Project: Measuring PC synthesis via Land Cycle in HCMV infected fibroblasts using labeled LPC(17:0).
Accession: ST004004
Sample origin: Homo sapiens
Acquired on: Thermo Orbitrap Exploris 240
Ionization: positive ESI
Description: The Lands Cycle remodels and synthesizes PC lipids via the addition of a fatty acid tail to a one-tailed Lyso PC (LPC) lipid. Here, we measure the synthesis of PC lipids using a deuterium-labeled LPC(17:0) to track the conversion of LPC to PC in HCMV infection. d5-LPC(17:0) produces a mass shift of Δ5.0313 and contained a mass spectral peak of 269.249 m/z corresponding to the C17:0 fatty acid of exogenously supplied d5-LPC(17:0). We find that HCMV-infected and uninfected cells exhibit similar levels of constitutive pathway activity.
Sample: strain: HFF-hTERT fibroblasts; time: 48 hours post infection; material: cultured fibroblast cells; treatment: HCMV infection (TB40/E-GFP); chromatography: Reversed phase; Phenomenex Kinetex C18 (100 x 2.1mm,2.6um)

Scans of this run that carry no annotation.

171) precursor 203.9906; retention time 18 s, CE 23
strong (>30%): 203.9905
medium (5-30%): 87.9359 88.9781 110.8483

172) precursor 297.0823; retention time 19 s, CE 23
strong (>30%): 84.1107 104.0994 265.2671

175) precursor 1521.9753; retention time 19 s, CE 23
strong (>30%): 1521.9689
medium (5-30%): 172.7044 195.2520 486.6999 790.2830 961.6073

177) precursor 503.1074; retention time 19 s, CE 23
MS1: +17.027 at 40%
strong (>30%): 149.0449 167.0548 171.0768 281.0514 299.0620 415.0375
medium (5-30%): 74.9643 79.0042 124.1385 154.0283

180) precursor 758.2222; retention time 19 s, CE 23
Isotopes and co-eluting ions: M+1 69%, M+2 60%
strong (>30%): 281.0512 299.0617 355.0699 415.0370 429.0885 503.1074
medium (5-30%): 149.0450 167.0558 221.0845 225.0430 239.0946 341.0168 359.0284 758.2234
weak (<5%): 202.0888

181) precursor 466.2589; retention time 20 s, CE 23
strong (>30%): 82.8923 123.9811 265.0977 297.2094

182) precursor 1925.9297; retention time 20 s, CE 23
strong (>30%): 159.9633 228.9465 320.9349 457.9421 488.2145 534.6394 646.4437 722.8449 1292.8571 1357.0320 1558.8357 1753.3694

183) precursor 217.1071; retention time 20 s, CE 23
strong (>30%): 217.1066
medium (5-30%): 155.0701

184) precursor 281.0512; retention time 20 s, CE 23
strong (>30%): 52.6110 80.3797 125.8430 143.7477 145.2744 182.5484 243.5829 281.0511
medium (5-30%): 60.2885 73.1150 107.6211 121.6344 122.7315 138.8764 209.4161

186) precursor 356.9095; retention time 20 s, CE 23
strong (>30%): 97.0699 146.8874

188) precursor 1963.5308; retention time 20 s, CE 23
strong (>30%): 163.3234 175.9061 193.6154 209.2832 288.4881 388.6162 488.0212 624.7216 649.0790 730.1788 898.3216 1413.4634

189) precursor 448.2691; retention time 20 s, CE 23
strong (>30%): 56.1306 84.5091 94.5057 98.1517 114.3264 129.4865 144.5175 145.2942 181.5442 182.9322 385.4380 435.2542

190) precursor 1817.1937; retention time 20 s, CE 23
strong (>30%): 266.4537 324.5596 325.8365 777.1268 795.2942

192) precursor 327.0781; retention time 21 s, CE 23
strong (>30%): 327.0782
medium (5-30%): 91.8758 151.8886

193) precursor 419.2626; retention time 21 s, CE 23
strong (>30%): 72.9846 102.9938 106.9323 124.0452 309.2622 316.9143 345.1399 410.2163

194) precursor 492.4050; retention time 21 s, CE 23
strong (>30%): 138.8451 202.0657 225.1677 303.9030 428.0898 464.7513

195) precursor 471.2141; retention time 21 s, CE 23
strong (>30%): 471.2144
medium (5-30%): 73.0860 109.1434 120.8986 210.1272 315.0435

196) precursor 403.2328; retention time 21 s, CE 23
strong (>30%): 107.1386 112.0030 205.0229 250.0945 260.8228 265.0708 273.3131

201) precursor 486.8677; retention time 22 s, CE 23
strong (>30%): 65.0261 177.9430 184.8270 281.0891 341.3176 433.9322 444.9058 465.9963

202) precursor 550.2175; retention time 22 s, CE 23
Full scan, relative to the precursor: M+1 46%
strong (>30%): 112.0612 311.6938 506.7794 524.6486

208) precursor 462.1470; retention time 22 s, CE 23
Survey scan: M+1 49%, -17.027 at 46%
strong (>30%): 80.8929 113.0873 160.8356 178.1520 181.9732 458.1127

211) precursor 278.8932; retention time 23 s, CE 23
strong (>30%): 88.9780

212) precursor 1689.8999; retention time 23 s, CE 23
strong (>30%): 152.7405 351.4818 385.7824 456.3131 527.9178 760.8425 849.5666

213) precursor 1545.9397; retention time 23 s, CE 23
strong (>30%): 151.5197 166.0561 225.0929 277.2646 390.3105 422.9592 496.2020 831.9415 1067.6371 1222.0089 1457.2145 1543.4470

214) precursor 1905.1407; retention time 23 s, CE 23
strong (>30%): 160.6647 231.7532 240.3763 306.9024 354.5701 535.4170 748.0748

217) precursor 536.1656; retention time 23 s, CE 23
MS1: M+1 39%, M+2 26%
strong (>30%): 299.0617 415.0366 503.1073
medium (5-30%): 127.0965 134.0270 167.0556 257.2568 281.0509 302.2179 359.0292 499.4299

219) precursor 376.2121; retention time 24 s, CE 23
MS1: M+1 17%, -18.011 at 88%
strong (>30%): 81.0231 102.9253 162.8093 263.9723 329.3895 367.0481

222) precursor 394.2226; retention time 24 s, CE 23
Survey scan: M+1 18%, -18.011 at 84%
strong (>30%): 99.0270 342.9413 387.0434

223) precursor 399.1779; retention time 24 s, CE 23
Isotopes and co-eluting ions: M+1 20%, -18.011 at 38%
strong (>30%): 399.1778
weak (<5%): 84.9737 133.9699 305.9529 396.3411

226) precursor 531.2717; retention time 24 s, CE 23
strong (>30%): 65.9226 80.9988 138.0587 185.9226 205.0200 247.0779 255.2737 256.0370 278.8969 288.8038 314.6808 353.2957 531.2712
